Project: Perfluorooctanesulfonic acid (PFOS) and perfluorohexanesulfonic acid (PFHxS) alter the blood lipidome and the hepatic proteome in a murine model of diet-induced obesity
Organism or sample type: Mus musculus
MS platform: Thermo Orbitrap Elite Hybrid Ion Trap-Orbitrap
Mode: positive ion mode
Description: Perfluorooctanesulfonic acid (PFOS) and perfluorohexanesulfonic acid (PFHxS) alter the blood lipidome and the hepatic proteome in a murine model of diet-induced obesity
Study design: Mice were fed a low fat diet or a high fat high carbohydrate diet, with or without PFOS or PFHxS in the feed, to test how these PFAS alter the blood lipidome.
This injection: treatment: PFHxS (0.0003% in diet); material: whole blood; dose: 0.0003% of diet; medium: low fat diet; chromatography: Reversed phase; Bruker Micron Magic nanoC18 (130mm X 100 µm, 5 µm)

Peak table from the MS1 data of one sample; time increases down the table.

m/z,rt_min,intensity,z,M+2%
365.136,30.21,6.5e2,-,-
625.236,30.28,6.8e2,-,-
872.818,30.28,6.6e2,-,-
650.183,30.28,6.4e2,-,-
670.151,30.28,6.2e2,-,-
602.375,30.30,8.2e2,-,-
392.288,30.33,1.4e3,-,-
550.217,30.33,1.3e3,-,-
615.139,30.35,2.9e3,-,-
399.178,30.37,7.5e2,-,-
415.070,30.40,6.4e2,-,-
655.122,30.47,6.4e2,-,-
383.080,30.49,6.6e2,-,-
431.892,30.49,6.6e2,-,-
395.168,30.53,7.1e2,-,-
442.337,30.58,1.1e3,-,-
425.311,30.58,1.0e3,-,-
608.319,30.58,7.4e2,-,-
646.401,30.58,6.9e2,-,-
447.293,30.62,2.7e3,1,-
653.143,30.62,8.2e2,-,-
464.130,30.67,6.4e2,-,-
595.154,30.69,4.4e3,-,-
759.222,30.69,1.3e3,-,-
742.196,30.69,1.2e3,-,-
523.140,30.69,7.5e2,-,-
426.291,30.69,6.8e2,-,-
363.178,30.69,6.7e2,-,-
414.080,30.69,6.5e2,-,-
690.159,30.71,6.7e2,-,-
430.888,30.74,1.1e4,1,-
428.891,30.74,5.3e3,-,-
452.870,30.74,2.6e3,-,-
454.867,30.74,2.4e3,-,-
450.873,30.74,1.6e3,-,-
389.251,30.74,1.0e3,-,-
381.188,30.74,9.1e2,-,-
456.864,30.74,8.8e2,-,-
471.307,30.74,6.7e2,-,-
463.146,30.76,7.9e3,-,-
